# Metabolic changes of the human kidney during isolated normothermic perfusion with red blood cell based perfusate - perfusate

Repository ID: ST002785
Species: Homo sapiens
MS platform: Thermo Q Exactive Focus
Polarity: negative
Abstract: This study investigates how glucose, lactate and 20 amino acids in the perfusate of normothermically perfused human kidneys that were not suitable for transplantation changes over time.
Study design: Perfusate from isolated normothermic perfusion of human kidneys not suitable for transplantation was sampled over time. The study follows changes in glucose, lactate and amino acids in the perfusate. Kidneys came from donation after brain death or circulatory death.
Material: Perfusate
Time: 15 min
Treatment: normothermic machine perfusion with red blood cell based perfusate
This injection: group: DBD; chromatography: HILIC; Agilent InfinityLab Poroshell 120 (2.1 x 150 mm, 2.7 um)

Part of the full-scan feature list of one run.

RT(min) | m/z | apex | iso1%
1.95 | 241.084 | 3.3e4 | -
1.95 | 249.099 | 6.5e4 | -
1.95 | 117.919 | 5.3e4 | -
1.95 | 203.063 | 3.5e4 | -
1.96 | 205.159 | 1.7e5 | -
1.96 | 116.962 | 4.4e4 | -
1.96 | 231.019 | 4.0e4 | -
1.96 | 237.080 | 3.9e4 | -
1.96 | 174.954 | 3.4e4 | -
1.96 | 181.071 | 3.3e4 | -
1.96 | 88.004 | 4.5e4 | -
1.96 | 301.128 | 3.9e4 | -
1.97 | 156.001 | 2.1e5 | -
1.97 | 116.972 | 1.9e5 | -
1.97 | 143.061 | 1.2e5 | -
1.97 | 430.193 | 1.1e5 | -
1.97 | 329.248 | 5.3e4 | -
1.97 | 207.012 | 4.5e4 | -
1.97 | 325.199 | 3.5e4 | -
1.97 | 210.931 | 3.2e4 | -
1.97 | 255.090 | 2.7e5 | -
1.97 | 446.188 | 1.2e5 | -
1.97 | 293.179 | 8.9e4 | -
1.97 | 309.280 | 8.6e4 | -
1.97 | 94.990 | 7.2e4 | -
1.97 | 219.058 | 7.0e4 | -
1.97 | 76.970 | 5.5e4 | -
1.97 | 197.031 | 4.8e4 | -
1.97 | 253.111 | 4.4e4 | -
1.97 | 341.194 | 3.6e4 | -
1.98 | 217.061 | 2.3e5 | -
1.98 | 305.248 | 2.1e5 | 24
1.98 | 307.264 | 1.2e5 | -
1.98 | 399.220 | 1.0e5 | -
1.98 | 222.080 | 1.0e5 | -
1.98 | 422.116 | 8.5e4 | -
1.98 | 312.299 | 7.1e4 | -
1.98 | 171.012 | 6.5e4 | -
1.98 | 177.905 | 6.3e4 | -
1.98 | 339.326 | 5.6e4 | -
1.98 | 95.980 | 5.3e4 | -
1.98 | 340.202 | 5.3e4 | -
1.98 | 162.939 | 4.7e4 | -
1.98 | 353.199 | 4.2e4 | -
1.98 | 209.933 | 3.4e4 | -
1.99 | 265.148 | 2.5e5 | -
1.99 | 339.208 | 1.5e5 | -
1.99 | 367.358 | 1.3e5 | 24
1.99 | 363.251 | 6.2e4 | -
1.99 | 297.279 | 5.8e4 | -
1.99 | 395.389 | 5.6e4 | -
1.99 | 180.033 | 5.3e4 | -
1.99 | 194.049 | 3.4e4 | -
1.99 | 235.973 | 3.4e4 | -
1.99 | 197.060 | 5.6e4 | -
1.99 | 96.977 | 4.0e4 | -
2.00 | 315.209 | 3.0e5 | 23
2.00 | 339.199 | 2.5e5 | -
2.00 | 311.295 | 2.5e5 | -
2.00 | 115.040 | 2.0e5 | -
2.00 | 124.991 | 1.9e5 | -
2.00 | 192.989 | 1.8e5 | -
2.00 | 297.152 | 1.7e5 | 19
2.00 | 365.267 | 1.5e5 | -
2.00 | 341.222 | 1.4e5 | 26
2.00 | 158.049 | 1.2e5 | -
2.00 | 363.209 | 1.1e5 | -
2.00 | 343.265 | 1.1e5 | -
2.00 | 427.379 | 1.0e5 | -
2.00 | 325.055 | 9.4e4 | -
2.00 | 570.350 | 9.0e4 | -
2.00 | 137.024 | 8.1e4 | -
2.00 | 567.535 | 7.1e4 | -
2.00 | 341.249 | 7.0e4 | -
2.00 | 173.005 | 5.8e4 | -
2.00 | 270.088 | 5.7e4 | -
2.00 | 381.373 | 5.5e4 | -
2.00 | 199.064 | 5.4e4 | -
2.00 | 295.264 | 5.0e4 | -
2.00 | 243.062 | 4.7e4 | -
2.00 | 361.235 | 4.7e4 | -
2.00 | 568.333 | 4.0e4 | -
2.00 | 394.867 | 4.0e4 | -
2.00 | 159.066 | 3.7e4 | -
2.00 | 278.073 | 3.7e4 | -
2.00 | 267.233 | 3.0e5 | 16
2.00 | 337.235 | 2.9e5 | 21
2.00 | 343.285 | 2.6e5 | -
2.00 | 225.007 | 2.5e5 | -
2.00 | 313.191 | 2.4e5 | -
2.00 | 539.504 | 2.2e5 | -
2.00 | 301.217 | 2.2e5 | 31
2.00 | 121.944 | 2.1e5 | -
2.00 | 124.984 | 1.9e5 | -
2.00 | 213.963 | 1.4e5 | -
2.00 | 542.318 | 1.3e5 | -
2.00 | 344.285 | 1.3e5 | -
2.00 | 349.204 | 1.2e5 | -
2.00 | 179.057 | 1.2e5 | -
2.00 | 329.269 | 1.1e5 | -
2.00 | 120.035 | 1.0e5 | -
2.00 | 140.986 | 9.6e4 | -
2.00 | 92.025 | 9.0e4 | -
2.00 | 309.173 | 8.3e4 | -
2.00 | 341.205 | 7.8e4 | -
2.00 | 146.025 | 7.8e4 | -
2.00 | 425.363 | 6.5e4 | -
2.00 | 378.312 | 6.5e4 | -
2.00 | 365.236 | 6.0e4 | -
2.00 | 246.075 | 6.0e4 | -
2.00 | 197.038 | 5.6e4 | -
2.00 | 535.472 | 5.1e4 | -
2.00 | 131.957 | 5.0e4 | -
2.00 | 365.207 | 4.5e4 | -
2.00 | 204.976 | 3.9e4 | -
2.00 | 250.111 | 3.6e4 | -
2.00 | 315.893 | 3.5e4 | -
2.00 | 99.962 | 3.3e4 | -
2.01 | 132.954 | 2.8e5 | -
2.01 | 278.995 | 2.7e5 | -
2.01 | 511.473 | 2.6e5 | 26
2.01 | 301.238 | 2.0e5 | -
2.01 | 399.347 | 1.9e5 | 31
2.01 | 510.611 | 1.7e5 | -
2.01 | 349.352 | 1.7e5 | -
2.01 | 239.201 | 1.5e5 | -
2.01 | 315.041 | 1.3e5 | -
2.01 | 187.097 | 1.3e5 | -
2.01 | 280.991 | 1.2e5 | -
2.01 | 272.062 | 1.1e5 | -
2.01 | 336.374 | 9.5e4 | -
2.01 | 329.922 | 8.8e4 | -
2.01 | 214.047 | 8.4e4 | -
2.01 | 236.096 | 8.4e4 | -
2.01 | 341.268 | 8.1e4 | -
2.01 | 331.918 | 7.8e4 | -
2.01 | 323.189 | 7.6e4 | -
2.01 | 357.937 | 7.4e4 | -
2.01 | 251.352 | 7.2e4 | -
2.01 | 152.002 | 6.7e4 | -
2.01 | 194.987 | 6.6e4 | -
2.01 | 337.204 | 5.9e4 | -
2.01 | 313.238 | 5.5e4 | -
2.01 | 99.925 | 5.2e4 | -
2.01 | 279.960 | 4.6e4 | -
2.01 | 437.325 | 4.4e4 | -
2.01 | 174.059 | 4.3e4 | -
2.01 | 251.201 | 4.3e4 | -
2.01 | 299.222 | 4.1e4 | -
2.01 | 86.025 | 3.6e4 | -
2.01 | 609.140 | 3.3e4 | -
2.01 | 225.186 | 2.1e5 | -
2.01 | 290.347 | 1.9e5 | -
2.01 | 327.253 | 1.6e5 | -
2.01 | 313.386 | 1.5e5 | -
2.01 | 243.992 | 1.3e5 | -
2.01 | 398.486 | 1.1e5 | -
2.01 | 173.082 | 7.2e4 | -
2.01 | 263.023 | 5.7e4 | -
2.01 | 225.069 | 5.5e4 | -
2.01 | 397.332 | 5.3e4 | -
2.01 | 213.017 | 3.7e4 | -
2.01 | 405.015 | 3.5e4 | -
2.01 | 377.450 | 3.5e4 | -
2.01 | 366.004 | 3.2e4 | -
2.01 | 185.048 | 3.2e4 | -
2.02 | 380.013 | 2.6e5 | -
2.02 | 382.010 | 2.0e5 | -
2.02 | 213.186 | 1.9e5 | -
2.02 | 297.243 | 1.8e5 | 26
2.02 | 174.887 | 1.6e5 | -
2.02 | 145.050 | 9.9e4 | -
2.02 | 300.376 | 8.2e4 | -
2.02 | 326.048 | 8.2e4 | -
2.02 | 176.884 | 5.9e4 | -
2.02 | 223.170 | 5.4e4 | -
2.02 | 292.344 | 5.2e4 | -
2.02 | 280.069 | 4.5e4 | -
2.02 | 258.921 | 3.7e4 | -
2.02 | 384.007 | 3.7e4 | -
2.02 | 222.314 | 3.5e4 | -
2.02 | 150.886 | 1.6e5 | -
2.02 | 152.883 | 1.5e5 | -
2.02 | 185.154 | 1.3e5 | -
2.02 | 143.060 | 1.2e5 | -
2.02 | 70.946 | 1.0e5 | -
2.02 | 248.080 | 8.0e4 | -
2.02 | 238.343 | 5.9e4 | -
2.02 | 254.997 | 5.5e4 | -
2.02 | 179.902 | 4.5e4 | -
2.02 | 280.937 | 3.8e4 | -
2.02 | 228.033 | 3.8e4 | -
2.02 | 484.124 | 3.2e4 | -
2.03 | 241.012 | 1.6e5 | -
2.03 | 108.902 | 8.5e4 | -
2.03 | 266.187 | 8.4e4 | -
2.03 | 81.046 | 8.2e4 | -
2.03 | 256.994 | 6.7e4 | -
2.03 | 154.881 | 6.2e4 | -
2.03 | 205.035 | 4.7e4 | -
